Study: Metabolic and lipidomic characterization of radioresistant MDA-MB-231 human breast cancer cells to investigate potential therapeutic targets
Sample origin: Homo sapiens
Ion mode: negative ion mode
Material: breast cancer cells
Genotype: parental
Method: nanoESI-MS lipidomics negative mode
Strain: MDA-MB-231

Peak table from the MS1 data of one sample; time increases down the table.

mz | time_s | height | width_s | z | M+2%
864.6 | 81 | 2.6e3 | 4 | - | -
621.9 | 81 | 2.2e3 | 14 | - | -
612.8 | 81 | 4.0e3 | 12 | - | -
808.7 | 81 | 3.7e3 | 6 | - | -
508.7 | 81 | 3.7e3 | 2 | - | -
886.4 | 81 | 2.4e3 | 2 | - | -
758.7 | 81 | 2.3e3 | 3 | - | -
512.3 | 81 | 2.0e3 | 6 | - | -
835.6 | 81 | 5.1e3 | 12 | 1 | -
567.1 | 81 | 4.3e3 | 9 | - | -
511.4 | 81 | 3.1e3 | 1 | - | -
599.8 | 81 | 2.5e3 | 14 | - | -
484.3 | 81 | 2.0e3 | 5 | - | -
590.4 | 82 | 3.7e3 | 3 | - | -
750.6 | 82 | 2.4e3 | 6 | 1 | -
746.6 | 82 | 2.2e3 | 7 | - | -
567.7 | 82 | 2.0e3 | 1 | - | -
1064.3 | 82 | 1.9e3 | 3 | - | -
863.6 | 82 | 5.2e3 | 5 | - | -
610.7 | 82 | 5.2e3 | 5 | - | -
596.3 | 82 | 4.6e3 | 3 | - | -
560.6 | 82 | 4.4e3 | 2 | - | -
556.7 | 82 | 3.2e3 | 7 | - | -
775.6 | 82 | 2.9e3 | 4 | - | -
616.9 | 82 | 2.8e3 | 5 | - | -
834.5 | 82 | 2.8e3 | 14 | - | -
634.1 | 82 | 2.4e3 | 10 | - | -
551.5 | 82 | 2.0e3 | 3 | - | -
559.3 | 82 | 5.1e3 | 3 | - | -
819.4 | 82 | 2.7e3 | 4 | - | -
614.8 | 82 | 2.1e3 | 3 | - | -
837.6 | 82 | 2.1e3 | 10 | - | -
644.4 | 82 | 1.9e3 | 10 | - | -
888.1 | 82 | 1.9e3 | 1 | - | -
807.7 | 82 | 5.1e3 | 7 | - | -
591.3 | 82 | 3.1e3 | 8 | - | -
589.6 | 82 | 2.7e3 | 7 | - | -
569.2 | 82 | 2.6e3 | 13 | 1 | -
509.8 | 82 | 2.6e3 | 16 | - | -
634.8 | 82 | 2.0e3 | 6 | - | -
721.6 | 82 | 1.9e3 | 6 | - | -
582.9 | 82 | 4.7e3 | 8 | - | -
549.2 | 82 | 3.3e3 | 8 | - | -
1041.1 | 82 | 3.2e3 | 3 | - | -
598.2 | 82 | 3.1e3 | 8 | - | -
759.6 | 82 | 5.0e3 | 5 | - | -
577.7 | 82 | 3.7e3 | 1 | 1 | -
861.6 | 82 | 3.6e3 | 4 | - | -
534.4 | 82 | 3.4e3 | 2 | - | -
592.8 | 82 | 3.2e3 | 10 | - | -
579.2 | 82 | 2.8e3 | 6 | - | -
569.3 | 82 | 2.5e3 | 11 | - | -
806.0 | 82 | 2.5e3 | 1 | - | -
512.2 | 82 | 2.5e3 | 7 | - | -
581.8 | 82 | 2.0e3 | 2 | - | -
602.0 | 82 | 1.9e3 | 11 | - | -
764.5 | 82 | 1.9e3 | 5 | - | -
608.5 | 82 | 5.2e3 | 4 | - | -
1068.8 | 82 | 2.5e3 | 2 | - | -
722.5 | 82 | 2.2e3 | 14 | - | -
621.2 | 82 | 1.9e3 | 10 | - | -
596.2 | 82 | 4.7e3 | 4 | - | -
632.3 | 82 | 3.5e3 | 12 | - | -
614.1 | 82 | 2.9e3 | 5 | - | -
776.6 | 82 | 2.7e3 | 3 | - | -
1069.3 | 82 | 2.4e3 | 1 | 1 | -
835.7 | 83 | 4.9e3 | 8 | - | -
861.6 | 83 | 3.7e3 | 5 | - | -
551.2 | 83 | 3.3e3 | 8 | - | -
617.0 | 83 | 3.2e3 | 8 | 1 | -
613.6 | 83 | 2.9e3 | 3 | - | -
1038.6 | 83 | 2.6e3 | 7 | - | -
750.6 | 83 | 2.2e3 | 6 | - | -
1067.8 | 83 | 2.1e3 | 3 | - | -
631.2 | 83 | 2.0e3 | 1 | - | -
639.0 | 83 | 2.0e3 | 9 | - | -
888.6 | 83 | 4.4e3 | 9 | - | -
576.1 | 83 | 3.7e3 | 5 | - | -
552.1 | 83 | 3.4e3 | 7 | - | -
642.0 | 83 | 2.8e3 | 4 | - | -
792.6 | 83 | 2.3e3 | 5 | - | -
623.1 | 83 | 2.1e3 | 5 | - | -
533.2 | 83 | 2.1e3 | 5 | - | -
747.7 | 83 | 4.5e3 | 1 | - | -
561.7 | 83 | 4.0e3 | 2 | - | -
758.2 | 83 | 4.0e3 | 13 | - | -
913.6 | 83 | 2.1e3 | 3 | - | -
809.3 | 83 | 3.3e3 | 24 | - | -
806.5 | 83 | 3.2e3 | 7 | - | -
590.7 | 83 | 3.0e3 | 4 | - | -
1040.6 | 83 | 2.4e3 | 9 | 1 | -
911.7 | 83 | 2.2e3 | 5 | - | -
590.1 | 83 | 4.3e3 | 8 | - | -
805.5 | 83 | 3.1e3 | 3 | - | -
718.6 | 83 | 3.9e3 | 7 | - | -
577.7 | 83 | 3.5e3 | 8 | - | -
607.6 | 83 | 3.3e3 | 6 | - | -
863.3 | 83 | 3.0e3 | 2 | - | -
844.5 | 83 | 2.5e3 | 5 | 1 | -
1063.4 | 83 | 2.1e3 | 7 | - | -
716.6 | 83 | 2.0e3 | 4 | - | -
580.3 | 83 | 3.9e3 | 13 | - | -
818.5 | 83 | 3.6e3 | 8 | - | -
790.4 | 83 | 3.5e3 | 8 | - | -
883.6 | 83 | 2.5e3 | 7 | - | -
507.3 | 83 | 2.4e3 | 3 | - | -
872.5 | 83 | 1.9e3 | 2 | - | -
595.5 | 83 | 4.2e3 | 3 | - | -
539.5 | 83 | 4.0e3 | 2 | - | -
809.9 | 83 | 3.0e3 | 21 | - | -
632.9 | 83 | 2.7e3 | 11 | - | -
831.8 | 83 | 2.4e3 | 5 | - | -
628.4 | 83 | 2.0e3 | 2 | - | -
624.1 | 83 | 1.9e3 | 6 | - | -
863.9 | 84 | 4.0e3 | 1 | - | -
551.2 | 84 | 2.9e3 | 5 | - | -
762.5 | 84 | 2.5e3 | 8 | - | -
831.5 | 84 | 2.5e3 | 14 | - | -
600.4 | 84 | 2.3e3 | 2 | - | -
635.1 | 84 | 2.2e3 | 11 | 1 | -
1042.6 | 84 | 1.9e3 | 11 | 1 | -
539.2 | 84 | 5.0e3 | 11 | - | -
559.9 | 84 | 4.6e3 | 7 | - | -
550.2 | 84 | 4.5e3 | 8 | - | -
607.1 | 84 | 3.8e3 | 2 | - | -
749.6 | 84 | 2.8e3 | 4 | - | -
834.7 | 84 | 2.8e3 | 6 | - | -
775.6 | 84 | 2.6e3 | 4 | - | -
575.6 | 84 | 2.1e3 | 1 | - | -
622.4 | 84 | 1.9e3 | 3 | - | -
538.4 | 84 | 4.2e3 | 5 | - | -
590.6 | 84 | 3.5e3 | 1 | - | -
1038.9 | 84 | 2.6e3 | 5 | 1 | -
862.6 | 84 | 2.3e3 | 7 | - | -
1064.6 | 84 | 2.3e3 | 9 | - | -
548.2 | 84 | 2.2e3 | 15 | - | -
719.7 | 84 | 2.2e3 | 3 | 1 | -
582.2 | 84 | 4.2e3 | 5 | - | -
549.9 | 84 | 3.0e3 | 1 | - | -
774.6 | 84 | 2.4e3 | 3 | - | -
558.0 | 84 | 2.4e3 | 1 | - | -
1064.0 | 84 | 2.2e3 | 8 | - | -
619.4 | 84 | 1.9e3 | 1 | - | -
889.7 | 84 | 3.1e3 | 5 | - | -
556.4 | 84 | 2.3e3 | 3 | - | -
791.4 | 84 | 2.3e3 | 5 | - | -
599.4 | 84 | 2.2e3 | 1 | - | -
568.8 | 84 | 2.0e3 | 2 | - | -
804.6 | 84 | 1.9e3 | 5 | - | -
534.3 | 84 | 3.8e3 | 9 | - | -
1060.6 | 84 | 1.9e3 | 9 | - | -
588.9 | 84 | 3.7e3 | 4 | - | -
558.1 | 84 | 3.3e3 | 6 | - | -
580.6 | 84 | 3.1e3 | 3 | - | -
861.4 | 84 | 2.2e3 | 1 | - | -
814.5 | 84 | 2.0e3 | 5 | - | -
862.8 | 84 | 2.0e3 | 3 | - | -
838.5 | 84 | 2.0e3 | 3 | - | -
636.9 | 84 | 1.9e3 | 7 | - | -
1014.6 | 84 | 1.9e3 | 10 | - | -
548.1 | 84 | 1.9e3 | 1 | - | -
568.3 | 85 | 5.0e3 | 6 | - | -
886.6 | 85 | 4.5e3 | 4 | - | -
577.3 | 85 | 3.2e3 | 9 | - | -
810.6 | 85 | 2.8e3 | 5 | - | -
819.5 | 85 | 2.5e3 | 4 | 1 | -
553.1 | 85 | 2.2e3 | 7 | - | -
641.2 | 85 | 1.9e3 | 9 | - | -
583.9 | 85 | 4.8e3 | 2 | - | -
609.8 | 85 | 4.5e3 | 3 | - | -
588.8 | 85 | 3.8e3 | 14 | - | -
807.1 | 85 | 3.3e3 | 9 | - | -
507.1 | 85 | 3.0e3 | 5 | - | -
1039.4 | 85 | 2.0e3 | 14 | - | -
595.2 | 85 | 5.1e3 | 4 | - | -
748.6 | 85 | 4.5e3 | 9 | 1 | -
559.8 | 85 | 3.9e3 | 12 | - | -
805.5 | 85 | 3.2e3 | 6 | - | -
776.7 | 85 | 2.2e3 | 4 | - | -
757.4 | 85 | 2.2e3 | 3 | - | -
1036.7 | 85 | 2.0e3 | 7 | 1 | -
641.5 | 85 | 1.9e3 | 5 | - | -
612.2 | 85 | 4.4e3 | 3 | - | -
618.2 | 85 | 3.3e3 | 5 | - | -
552.2 | 85 | 3.0e3 | 6 | 1 | -
748.8 | 85 | 3.0e3 | 1 | 1 | -
597.2 | 85 | 2.9e3 | 7 | - | -
775.6 | 85 | 2.5e3 | 3 | - | -
632.1 | 85 | 2.3e3 | 2 | - | -
811.1 | 85 | 2.2e3 | 7 | - | -
865.6 | 85 | 2.2e3 | 5 | - | -
716.6 | 85 | 1.9e3 | 7 | - | -
508.2 | 85 | 1.9e3 | 9 | - | -
590.1 | 85 | 5.0e3 | 5 | - | -
582.7 | 85 | 5.0e3 | 9 | - | -
616.3 | 85 | 4.1e3 | 4 | - | -
607.5 | 85 | 2.2e3 | 1 | - | -
766.6 | 85 | 1.9e3 | 6 | - | -
818.5 | 85 | 4.1e3 | 6 | 1 | -
639.9 | 85 | 2.7e3 | 10 | - | -
578.8 | 85 | 2.6e3 | 5 | - | -
810.4 | 85 | 2.5e3 | 3 | 1 | -
606.2 | 85 | 2.4e3 | 2 | - | -
812.4 | 85 | 2.2e3 | 15 | - | -
859.6 | 85 | 2.0e3 | 5 | - | -
533.1 | 85 | 2.6e3 | 7 | - | -
774.4 | 85 | 2.5e3 | 4 | - | -
630.3 | 85 | 2.3e3 | 8 | - | -
1040.5 | 86 | 3.0e3 | 11 | - | -
844.5 | 86 | 1.9e3 | 2 | - | -
611.0 | 86 | 5.1e3 | 2 | - | -
749.6 | 86 | 2.4e3 | 4 | - | -
746.6 | 86 | 2.4e3 | 9 | - | -
619.2 | 86 | 2.1e3 | 1 | - | -
758.8 | 86 | 3.3e3 | 5 | - | -
757.6 | 86 | 2.4e3 | 1 | - | -
596.2 | 86 | 5.2e3 | 5 | 1 | -
592.4 | 86 | 3.9e3 | 2 | - | -
632.0 | 86 | 2.5e3 | 2 | - | -
1088.3 | 86 | 2.2e3 | 5 | - | -
721.6 | 86 | 1.9e3 | 5 | - | -
568.0 | 86 | 4.1e3 | 5 | - | -
618.1 | 86 | 3.3e3 | 4 | - | -
591.4 | 86 | 2.8e3 | 2 | - | -
750.5 | 86 | 2.7e3 | 4 | - | -
810.8 | 86 | 2.4e3 | 2 | - | -
863.2 | 86 | 2.2e3 | 2 | - | -
598.3 | 86 | 2.5e3 | 4 | - | -
631.1 | 86 | 2.3e3 | 6 | - | -
1041.7 | 86 | 2.0e3 | 13 | 1 | -
561.4 | 86 | 5.0e3 | 1 | - | -
538.4 | 86 | 4.5e3 | 5 | - | -
785.0 | 86 | 3.8e3 | 4 | - | -
776.6 | 86 | 2.3e3 | 1 | - | -
1062.7 | 86 | 2.0e3 | 13 | - | -
641.1 | 86 | 1.9e3 | 3 | - | -
732.4 | 86 | 1.9e3 | 8 | - | -
583.7 | 87 | 3.2e3 | 1 | - | -
638.2 | 87 | 2.4e3 | 8 | - | -
626.3 | 87 | 2.4e3 | 9 | - | -
622.1 | 87 | 2.3e3 | 4 | - | -
762.4 | 87 | 2.1e3 | 4 | - | -
864.9 | 87 | 2.0e3 | 2 | - | -
576.1 | 87 | 3.1e3 | 4 | - | -
510.3 | 87 | 2.8e3 | 10 | - | -
833.8 | 87 | 2.7e3 | 19 | - | -
600.3 | 87 | 2.7e3 | 2 | - | -
616.1 | 87 | 4.9e3 | 7 | - | -
552.1 | 87 | 3.6e3 | 6 | - | -
593.4 | 87 | 3.4e3 | 2 | - | -
761.7 | 87 | 3.4e3 | 1 | 1 | -
578.1 | 87 | 4.7e3 | 6 | - | -
606.8 | 87 | 4.0e3 | 6 | - | -
614.0 | 87 | 2.7e3 | 9 | - | -
1069.8 | 87 | 2.1e3 | 5 | - | -
836.5 | 87 | 3.3e3 | 6 | - | -
581.2 | 87 | 2.7e3 | 7 | - | -
1065.5 | 87 | 2.1e3 | 6 | 1 | -
810.3 | 87 | 3.0e3 | 7 | - | -
533.3 | 87 | 2.2e3 | 4 | - | -
838.5 | 87 | 2.1e3 | 9 | - | -
639.6 | 87 | 2.0e3 | 5 | - | -
774.7 | 87 | 2.0e3 | 7 | - | -
590.2 | 87 | 4.4e3 | 8 | - | -
617.1 | 87 | 3.0e3 | 9 | - | -
722.7 | 87 | 2.3e3 | 3 | - | -
617.5 | 87 | 2.1e3 | 3 | - | -
844.5 | 87 | 2.0e3 | 4 | - | -
1038.1 | 87 | 1.9e3 | 2 | - | -
789.5 | 87 | 4.3e3 | 7 | - | -
718.6 | 87 | 3.9e3 | 9 | - | -
888.9 | 87 | 3.5e3 | 3 | - | -
599.9 | 87 | 3.0e3 | 3 | - | -
632.1 | 87 | 2.6e3 | 4 | - | -
862.6 | 87 | 2.4e3 | 2 | - | -
612.1 | 88 | 4.1e3 | 3 | - | -
809.6 | 88 | 3.3e3 | 14 | - | -
862.7 | 88 | 3.1e3 | 1 | - | -
819.6 | 88 | 2.3e3 | 4 | - | -
1067.4 | 88 | 2.2e3 | 11 | - | -
821.6 | 88 | 2.0e3 | 6 | - | -
1014.5 | 88 | 2.0e3 | 7 | - | -
623.9 | 88 | 1.9e3 | 6 | - | -
509.3 | 88 | 4.4e3 | 1 | - | -
832.5 | 88 | 2.2e3 | 9 | - | -
618.5 | 88 | 2.2e3 | 3 | - | -
1067.9 | 88 | 2.0e3 | 1 | - | -
612.9 | 88 | 4.2e3 | 5 | - | -
551.2 | 88 | 4.0e3 | 4 | - | -
567.2 | 88 | 3.4e3 | 7 | - | -
888.6 | 88 | 3.4e3 | 6 | - | -
776.5 | 88 | 2.1e3 | 4 | - | -
719.5 | 88 | 2.9e3 | 11 | - | -
719.7 | 88 | 2.6e3 | 2 | - | -
1063.6 | 88 | 2.1e3 | 5 | - | -
623.0 | 88 | 2.0e3 | 5 | - | -
759.4 | 88 | 3.7e3 | 1 | - | -
510.6 | 88 | 2.8e3 | 8 | - | -
649.1 | 88 | 1.9e3 | 7 | - | -
766.6 | 88 | 1.9e3 | 6 | - | -
587.9 | 88 | 4.3e3 | 11 | - | -
557.0 | 88 | 3.9e3 | 22 | - | -
576.6 | 88 | 2.4e3 | 4 | - | -
760.8 | 88 | 5.2e3 | 4 | - | -
611.2 | 88 | 4.4e3 | 1 | - | -
578.3 | 88 | 3.9e3 | 3 | - | -
558.0 | 88 | 3.2e3 | 5 | - | -
750.6 | 88 | 3.0e3 | 3 | 1 | -
890.8 | 88 | 2.1e3 | 2 | - | -
1038.7 | 88 | 2.1e3 | 1 | - | -
1068.7 | 88 | 2.0e3 | 6 | - | -
582.3 | 89 | 5.0e3 | 5 | - | -
609.5 | 89 | 4.2e3 | 4 | - | -
861.6 | 89 | 3.7e3 | 4 | - | -
589.1 | 89 | 3.7e3 | 11 | - | -
864.6 | 89 | 3.4e3 | 8 | - | -
790.6 | 89 | 2.7e3 | 3 | - | -
630.1 | 89 | 2.1e3 | 8 | - | -
606.9 | 89 | 4.3e3 | 14 | - | -
538.4 | 89 | 4.1e3 | 1 | - | -
806.8 | 89 | 3.4e3 | 13 | - | -
613.3 | 89 | 3.2e3 | 9 | - | -
631.1 | 89 | 3.1e3 | 3 | - | -
577.2 | 89 | 2.9e3 | 9 | - | -
598.1 | 89 | 2.9e3 | 13 | - | -
507.2 | 89 | 2.1e3 | 6 | - | -
597.9 | 89 | 2.1e3 | 1 | - | -
592.2 | 89 | 4.8e3 | 11 | - | -
883.6 | 89 | 2.5e3 | 7 | 1 | -
804.5 | 89 | 2.2e3 | 6 | - | -
1014.6 | 89 | 1.9e3 | 3 | - | -
611.9 | 89 | 4.8e3 | 5 | - | -
568.2 | 89 | 4.7e3 | 7 | - | -
576.2 | 89 | 3.8e3 | 5 | - | -
618.3 | 89 | 3.0e3 | 1 | - | -
579.1 | 89 | 2.7e3 | 9 | - | -
600.3 | 89 | 2.4e3 | 2 | - | -
484.5 | 89 | 1.9e3 | 2 | - | -
778.5 | 89 | 2.5e3 | 3 | 1 | -
862.0 | 89 | 2.1e3 | 2 | - | -
618.9 | 89 | 2.0e3 | 5 | - | -
600.0 | 89 | 2.8e3 | 6 | - | -
556.5 | 89 | 2.7e3 | 10 | - | -
622.1 | 89 | 2.2e3 | 5 | - | -
816.4 | 89 | 2.1e3 | 8 | 1 | -
582.2 | 89 | 3.9e3 | 5 | - | -
549.2 | 89 | 2.4e3 | 12 | - | -
540.1 | 89 | 3.2e3 | 10 | - | -
591.1 | 89 | 2.9e3 | 8 | - | -
567.7 | 89 | 2.5e3 | 2 | - | -
606.8 | 90 | 4.0e3 | 2 | - | -
551.2 | 90 | 3.2e3 | 5 | - | -
863.2 | 90 | 2.6e3 | 1 | 1 | -
566.8 | 90 | 2.5e3 | 3 | - | -
583.8 | 90 | 5.0e3 | 5 | - | -
593.2 | 90 | 3.6e3 | 12 | - | -
1039.2 | 90 | 2.2e3 | 11 | - | -
864.8 | 90 | 2.2e3 | 1 | - | -
642.0 | 90 | 2.2e3 | 4 | - | -
773.7 | 90 | 2.0e3 | 10 | - | -
623.4 | 90 | 1.9e3 | 4 | - | -
808.7 | 90 | 3.7e3 | 5 | - | -
589.8 | 90 | 3.3e3 | 4 | - | -
533.0 | 90 | 3.0e3 | 3 | - | -
592.6 | 90 | 2.4e3 | 1 | - | -
833.1 | 90 | 2.1e3 | 8 | - | -
1012.6 | 90 | 1.9e3 | 2 | - | -
886.6 | 90 | 5.1e3 | 5 | - | -
808.2 | 90 | 4.5e3 | 9 | - | -
537.9 | 90 | 3.3e3 | 2 | - | -
834.6 | 90 | 2.9e3 | 4 | - | -
511.5 | 90 | 2.8e3 | 1 | - | -
883.6 | 90 | 2.1e3 | 7 | - | -
539.1 | 90 | 4.5e3 | 9 | - | -
510.2 | 90 | 3.2e3 | 11 | - | -
552.3 | 90 | 3.0e3 | 3 | - | -
508.6 | 90 | 2.9e3 | 3 | - | -
634.8 | 90 | 2.7e3 | 17 | - | -
1040.9 | 90 | 2.2e3 | 10 | 1 | -
758.2 | 90 | 3.7e3 | 16 | - | -
576.1 | 90 | 3.5e3 | 5 | - | -
837.5 | 90 | 2.6e3 | 15 | - | -
774.6 | 90 | 2.5e3 | 3 | - | -
806.5 | 90 | 2.5e3 | 5 | - | -
762.8 | 90 | 1.9e3 | 3 | - | -
888.6 | 90 | 3.8e3 | 2 | - | -
580.3 | 90 | 3.4e3 | 5 | - | -
833.5 | 90 | 2.6e3 | 10 | - | -
776.5 | 90 | 2.5e3 | 7 | - | -
721.6 | 90 | 1.9e3 | 6 | - | -
1041.7 | 90 | 1.9e3 | 4 | - | -
538.5 | 90 | 4.9e3 | 19 | - | -
613.2 | 90 | 3.5e3 | 3 | - | -
887.0 | 90 | 2.6e3 | 2 | - | -
549.1 | 90 | 2.6e3 | 15 | - | -
511.9 | 90 | 2.5e3 | 4 | - | -
844.5 | 90 | 2.2e3 | 6 | - | -
773.6 | 90 | 2.2e3 | 2 | - | -
863.6 | 91 | 5.2e3 | 7 | - | -
608.2 | 91 | 4.9e3 | 6 | - | -
